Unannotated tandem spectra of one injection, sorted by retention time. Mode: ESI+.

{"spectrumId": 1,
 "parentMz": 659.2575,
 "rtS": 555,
 "mz_array": [447.2529,487.1830,509.2140,519.2323,527.1772,537.1980,538.2048,545.2261,556.2236,557.1998,557.2490,573.2182,581.1898,599.2039,600.1999,602.2028,605.2360,657.3549],
 "intensity_array": [52,44,35,100,37,49,51,41,45,41,38,64,44,36,41,38,37,91]}

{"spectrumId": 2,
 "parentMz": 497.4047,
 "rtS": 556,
 "mz_array": [155.1466,226.9518,235.0897,320.8694,362.9191,421.7684,446.6957,453.2776,460.7746,463.7657,494.1519,494.5674,494.9648,495.2381,495.3333,495.5711,495.7870,495.8382],
 "intensity_array": [4,13,4,4,6,4,4,4,5,4,5,100,4,5,22,78,5,9]}

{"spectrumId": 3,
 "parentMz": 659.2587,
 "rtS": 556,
 "mz_array": [485.1706,510.2166,520.2443,526.1710,528.1938,537.3115,546.2214,555.2076,557.2102,563.2274,572.2211,574.2118,583.2100,599.2035,599.2766,600.2095,641.2177,657.3560],
 "intensity_array": [38,58,63,40,64,40,37,92,75,49,100,44,38,40,46,67,40,82]}

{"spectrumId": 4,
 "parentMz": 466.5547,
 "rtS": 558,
 "mz_array": [95.0815,125.1328,135.1137,155.0076,157.0986,183.0403,188.0993,235.1023,242.2887,304.1546,306.0284,353.2672,391.1457,442.7248,446.7878,463.7783,464.2952,464.7774],
 "intensity_array": [72,82,78,82,87,87,93,75,93,75,72,87,73,90,97,92,100,73]}

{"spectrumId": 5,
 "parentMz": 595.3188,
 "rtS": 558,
 "mz_array": [109.0943,114.0889,142.9335,220.9361,449.2326,451.2084,465.2108,476.2235,477.2320,493.2537,503.3029,521.2537,522.2509,525.3420,539.2134,549.2481,550.2511,567.2954],
 "intensity_array": [34,37,42,40,35,57,36,91,40,47,34,40,34,42,45,100,61,51]}

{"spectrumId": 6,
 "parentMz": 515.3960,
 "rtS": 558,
 "mz_array": [178.1644,217.1128,230.1296,263.0767,335.0341,368.6830,375.0088,398.0273,400.0271,402.0116,402.0612,428.4238,438.0035,440.3285,445.1906,456.0186,494.9791,512.3312],
 "intensity_array": [78,57,54,54,55,59,81,58,100,81,54,53,59,59,55,53,59,83]}

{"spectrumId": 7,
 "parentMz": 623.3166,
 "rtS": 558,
 "mz_array": [156.1098,161.1279,217.1070,309.2434,346.1362,435.2150,463.2137,477.2383,520.9445,536.2485,536.2827,550.2570,551.2576,595.2484,604.7747,621.2572,621.3121,621.7786],
 "intensity_array": [15,15,14,17,17,25,28,15,18,18,17,100,49,18,15,18,19,17]}

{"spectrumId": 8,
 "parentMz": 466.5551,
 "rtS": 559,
 "mz_array": [97.1046,139.0423,183.0455,241.1271,242.2807,267.1615,317.3139,369.2448,371.8193,385.2308,389.1444,396.1565,424.1540,427.3284,450.4508,463.2759,463.3217,463.7779],
 "intensity_array": [73,64,45,65,56,50,56,54,50,50,74,46,46,55,46,100,55,50]}

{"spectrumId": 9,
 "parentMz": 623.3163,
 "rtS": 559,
 "mz_array": [174.1124,236.9974,286.0933,346.9955,398.1992,463.2144,463.2636,463.3793,464.2158,477.2292,478.2287,520.1314,535.2388,550.2530,551.2573,560.4605,595.2360,605.4695],
 "intensity_array": [11,11,12,12,12,16,11,11,11,29,13,11,11,100,23,11,19,11]}

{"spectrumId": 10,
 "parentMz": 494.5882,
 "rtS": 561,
 "mz_array": [154.0890,159.1130,226.9494,270.3154,288.9223,356.9076,415.2043,415.3567,417.3334,425.3418,443.3520,457.3654,458.3681,459.3752,475.3740,491.3326,491.3852,492.5627],
 "intensity_array": [17,17,53,18,26,17,16,18,20,24,17,100,38,34,79,19,18,17]}

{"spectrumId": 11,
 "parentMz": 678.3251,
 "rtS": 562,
 "mz_array": [158.9656,336.9260,368.3235,465.2224,475.2705,481.2466,503.2418,523.6458,532.2674,560.2614,576.2677,577.2640,586.2455,604.2572,605.2634,606.2551,634.2921,674.4470],
 "intensity_array": [35,34,38,46,40,41,35,34,66,80,46,100,37,64,41,34,54,35]}

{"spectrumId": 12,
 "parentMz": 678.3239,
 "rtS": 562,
 "mz_array": [200.9528,421.2286,451.2104,465.2251,466.2365,484.9217,532.2711,577.2665,578.2734,604.2391,605.2613,634.2870,660.2984,675.3609,675.4058,675.4573,675.7614,676.3848],
 "intensity_array": [38,30,30,43,49,30,38,100,62,39,52,32,64,34,43,34,32,40]}

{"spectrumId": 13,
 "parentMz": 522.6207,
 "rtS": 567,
 "mz_array": [142.9350,173.0815,184.8912,215.1169,270.3157,271.7414,335.9180,388.8552,459.2833,485.3019,485.3588,491.7155,513.2360,519.3348,520.1532,520.2507,520.3317,520.5764],
 "intensity_array": [91,59,62,61,89,72,63,100,60,76,63,61,74,90,76,98,85,78]}

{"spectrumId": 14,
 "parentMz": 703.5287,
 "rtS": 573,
 "mz_array": [57.9345,158.9637,169.1011,178.9219,226.1190,226.9503,298.1614,327.1196,349.2044,430.9096,440.0476,539.2029,602.4115,620.4262,666.2477,700.4111,700.8958,701.3886],
 "intensity_array": [44,62,30,35,30,54,34,32,31,100,32,31,31,35,32,55,38,51]}

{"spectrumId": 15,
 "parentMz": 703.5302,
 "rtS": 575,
 "mz_array": [166.1276,226.9519,245.0781,324.0921,368.3421,379.0609,397.2380,411.1138,448.1887,507.3449,521.2614,551.0522,569.5189,684.5786,696.8129,701.1962,701.3937,701.5051],
 "intensity_array": [80,72,69,90,74,77,70,80,72,79,74,72,74,75,87,79,97,100]}

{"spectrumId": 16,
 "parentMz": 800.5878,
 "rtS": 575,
 "mz_array": [168.1578,222.1738,295.0423,317.2138,345.0809,369.2288,420.0969,497.7759,498.3178,505.1431,587.4792,624.5151,625.5179,640.4968,659.1824,767.2870,797.3406,798.2007],
 "intensity_array": [40,41,47,47,41,42,54,43,41,49,41,100,50,47,43,43,41,51]}

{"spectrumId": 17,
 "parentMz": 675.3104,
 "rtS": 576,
 "mz_array": [153.0463,367.3137,422.2296,475.5397,498.1907,503.2499,535.2679,541.2668,556.2217,557.2505,585.2474,602.2462,631.2767,672.3785,673.1688,673.2346,673.3851,673.4589],
 "intensity_array": [21,32,24,26,23,42,100,22,24,48,21,32,24,26,24,22,23,36]}

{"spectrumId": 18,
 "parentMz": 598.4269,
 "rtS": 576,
 "mz_array": [141.1600,202.1081,226.9505,265.9591,283.2590,377.2926,388.1007,428.2545,479.3275,528.3657,551.5671,561.8134,565.2341,584.8731,595.3858,595.9122,596.3602,596.4244],
 "intensity_array": [32,42,34,41,33,36,33,33,33,36,33,39,39,32,88,59,44,100]}

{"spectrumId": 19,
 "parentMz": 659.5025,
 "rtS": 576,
 "mz_array": [200.8623,268.0111,317.2922,380.2015,511.6012,521.3255,522.0757,554.7408,582.2624,621.2676,645.3069,655.3074,656.2339,656.3036,656.4625,657.2437,657.3662,657.5092],
 "intensity_array": [37,37,37,38,44,43,38,46,38,53,40,46,59,99,63,100,54,48]}

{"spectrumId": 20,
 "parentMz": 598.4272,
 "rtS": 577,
 "mz_array": [161.1230,188.0994,226.9504,235.1425,245.1119,270.7129,290.2899,341.3430,431.1719,519.4739,587.9078,588.4412,595.3845,595.9172,596.2786,596.3826,596.4380,596.9211],
 "intensity_array": [19,20,35,22,19,26,19,18,18,19,18,19,54,100,20,37,39,39]}

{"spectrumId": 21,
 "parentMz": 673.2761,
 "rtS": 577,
 "mz_array": [485.1721,486.1805,487.1788,491.2215,500.1896,501.1769,510.2123,519.2305,526.1751,527.1812,528.1870,535.2717,549.2922,557.1921,560.2178,572.2212,573.2184,655.2327],
 "intensity_array": [55,53,69,46,53,49,52,46,50,55,61,100,47,58,58,73,53,47]}

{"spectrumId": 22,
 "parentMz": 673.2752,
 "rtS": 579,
 "mz_array": [459.2165,485.1725,499.1844,500.1950,519.2320,526.2159,527.2057,528.2248,537.2039,539.2073,557.1964,572.2134,581.1863,582.1978,599.2089,600.2111,629.2482,671.3882],
 "intensity_array": [56,82,42,63,63,47,40,45,100,43,92,66,57,41,53,53,45,36]}

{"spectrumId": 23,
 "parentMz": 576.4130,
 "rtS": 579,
 "mz_array": [144.0765,167.9852,198.0516,231.9628,277.1757,278.2404,307.2656,372.2801,474.2692,534.2714,535.2665,565.3765,566.4038,572.7307,573.4459,574.3152,574.3934,574.4515],
 "intensity_array": [33,30,37,29,32,37,31,33,35,33,31,34,34,38,100,30,39,57]}

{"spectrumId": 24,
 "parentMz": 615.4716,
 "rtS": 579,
 "mz_array": [144.0837,181.0504,212.9771,232.1235,241.0993,281.2496,287.1852,291.1551,297.2795,306.2825,409.3450,418.6508,455.3175,595.4525,599.3782,613.1682,613.2288,613.3467],
 "intensity_array": [60,51,54,54,55,67,66,53,52,67,56,53,51,52,60,59,54,100]}

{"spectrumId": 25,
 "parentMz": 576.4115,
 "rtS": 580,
 "mz_array": [143.0867,146.1166,279.2803,306.8904,339.2572,442.8690,505.3200,512.9347,565.3875,565.8931,573.3480,573.3951,573.4451,573.4955,573.9078,574.3638,574.4030,574.9046],
 "intensity_array": [42,45,42,54,41,58,41,50,63,41,55,52,64,84,100,63,89,70]}

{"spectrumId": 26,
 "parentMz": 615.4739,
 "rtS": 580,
 "mz_array": [95.0833,171.1105,185.0761,209.0826,295.1556,301.2768,330.9107,334.2572,347.1661,349.2050,406.3183,424.3589,520.4900,551.3335,584.8636,612.2515,613.3436,613.5129],
 "intensity_array": [55,63,55,59,57,57,52,66,58,67,54,57,58,81,65,55,100,63]}

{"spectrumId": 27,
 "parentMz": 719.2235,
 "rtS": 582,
 "mz_array": [158.9591,458.2038,491.2504,501.2254,519.2430,529.1254,529.4117,543.1346,572.1253,572.1713,599.1537,601.1555,616.1727,618.1698,631.1565,646.1556,716.5085,717.1894],
 "intensity_array": [6,6,6,8,10,6,7,7,6,7,7,8,7,6,6,10,6,100]}

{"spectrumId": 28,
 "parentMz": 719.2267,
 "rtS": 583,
 "mz_array": [174.9354,430.9193,446.8814,475.2621,491.2437,519.2359,529.1215,531.1284,554.1613,564.2386,572.1107,583.1463,584.1576,606.1837,616.1625,619.1626,645.1507,717.1914],
 "intensity_array": [6,7,6,6,8,12,10,9,6,9,12,8,7,6,8,6,6,100]}

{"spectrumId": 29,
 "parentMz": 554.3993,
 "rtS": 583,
 "mz_array": [133.0854,142.9368,144.0764,188.1156,199.1004,226.9551,380.2870,479.2448,524.8627,543.3759,551.2541,551.3477,551.3882,551.8431,551.9028,552.2736,552.3494,552.3890],
 "intensity_array": [52,32,35,35,34,34,34,32,32,51,37,49,65,31,71,36,30,100]}

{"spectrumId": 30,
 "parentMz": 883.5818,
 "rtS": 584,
 "mz_array": [167.1015,187.0280,200.9512,274.1949,372.2112,387.0977,460.1076,524.8445,529.3835,562.3893,566.8110,573.2621,596.0109,603.2982,607.3025,681.4377,721.4865,879.5020],
 "intensity_array": [65,59,77,60,61,60,69,89,67,63,59,63,57,88,65,57,100,68]}

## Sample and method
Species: Cyanobacteria
Acquired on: maXis
Preparation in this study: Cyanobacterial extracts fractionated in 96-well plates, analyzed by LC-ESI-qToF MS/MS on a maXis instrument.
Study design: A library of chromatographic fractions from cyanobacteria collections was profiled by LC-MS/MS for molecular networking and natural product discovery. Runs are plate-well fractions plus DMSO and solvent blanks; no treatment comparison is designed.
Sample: method: LC-ESI-qToF MS/MS, maXis
Data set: Cyanobacteria
Repository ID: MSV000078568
